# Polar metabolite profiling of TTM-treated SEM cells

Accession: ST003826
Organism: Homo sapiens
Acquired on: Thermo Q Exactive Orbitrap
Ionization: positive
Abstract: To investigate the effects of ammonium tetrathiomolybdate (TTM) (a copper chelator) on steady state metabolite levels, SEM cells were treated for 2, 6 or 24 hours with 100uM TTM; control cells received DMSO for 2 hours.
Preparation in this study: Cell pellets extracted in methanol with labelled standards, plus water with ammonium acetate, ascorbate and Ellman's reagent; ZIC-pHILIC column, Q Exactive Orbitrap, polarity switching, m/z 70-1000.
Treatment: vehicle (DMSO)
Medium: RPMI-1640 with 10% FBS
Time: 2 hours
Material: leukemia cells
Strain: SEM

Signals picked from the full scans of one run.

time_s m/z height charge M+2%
665 372.114 1.3e5 - -
665 336.130 1.3e5 - -
665 144.175 1.2e5 - -
666 255.062 3.5e5 - -
666 333.044 3.1e5 - -
666 379.088 2.0e5 - -
666 744.085 1.7e5 - -
666 205.082 1.5e5 - -
666 476.105 1.2e5 - -
666 149.064 1.0e5 - -
668 240.051 1.7e5 - -
668 297.193 1.5e5 - -
668 435.125 1.2e5 - -
668 295.212 1.2e5 - -
668 243.061 1.1e5 - -
669 352.088 5.3e5 - -
669 286.056 3.4e5 - -
669 249.072 3.4e5 - -
669 332.062 2.6e5 - -
669 414.126 2.5e5 - -
669 188.056 2.3e5 - -
669 430.099 2.0e5 - -
669 283.057 2.0e5 - -
669 374.072 2.0e5 - -
669 419.082 1.9e5 - -
669 124.040 1.6e5 - -
669 389.072 1.5e5 - -
669 347.060 1.4e5 - -
669 389.120 1.3e5 - -
669 325.136 1.3e5 - -
669 379.135 1.2e5 - -
669 289.103 1.1e5 - -
669 526.142 1.1e5 - -
670 436.110 3.1e5 - -
670 252.993 3.1e5 - -
670 418.099 2.8e5 - -
670 247.057 2.1e5 - -
670 387.054 1.8e5 - -
670 401.071 1.4e5 - -
670 407.130 1.3e5 - -
670 162.009 1.0e5 - -
670 114.055 9.3e4 - -
671 381.044 3.9e5 - -
671 342.104 2.9e5 - -
671 261.061 1.6e5 - -
671 86.060 1.0e5 - -
672 350.157 7.5e5 1 -
672 277.104 7.3e5 - -
672 363.152 4.1e5 - -
672 170.101 3.4e5 - -
672 375.115 2.4e5 - -
672 325.077 2.0e5 - -
672 181.098 1.8e5 - -
672 128.144 1.1e5 - -
672 488.105 1.0e5 - -
672 152.071 1.0e5 - -
673 327.081 4.3e5 - -
673 243.050 3.4e5 - -
673 271.045 1.8e5 - -
673 144.139 1.6e5 - -
673 170.082 1.3e5 - -
673 412.088 1.0e5 - -
676 329.049 2.3e5 - -
676 447.076 1.4e5 - -
676 472.110 1.1e5 - -
676 100.076 1.1e5 - -
676 506.116 9.7e4 - -
677 404.026 2.7e5 - -
677 448.110 2.3e5 - -
677 356.062 1.8e5 - -
677 708.513 1.7e5 - -
677 538.143 9.7e4 - -
677 502.120 9.7e4 - -
678 242.642 7.5e5 2 -
678 331.078 1.6e5 - -
679 346.078 3.2e5 - -
679 267.062 2.1e5 - -
679 344.061 1.9e5 - -
679 393.114 1.9e5 - -
679 213.051 1.7e5 - -
679 217.046 1.5e5 - -
679 482.116 1.4e5 - -
679 259.057 1.2e5 - -
679 241.046 1.0e5 - -
679 421.109 1.0e5 - -
679 181.046 9.2e4 - -
679 294.055 9.2e4 - -
679 492.136 9.1e4 - -
679 376.125 8.8e4 - -
679 353.119 8.6e4 - -
680 288.072 8.3e5 - -
680 365.111 7.6e5 - -
680 411.125 6.9e5 - -
680 364.088 4.1e5 - -
680 370.099 2.0e5 - -
680 364.115 1.9e5 - -
680 358.098 1.4e5 - -
680 404.141 1.4e5 - -
680 377.980 1.2e5 - -
680 98.097 1.2e5 - -
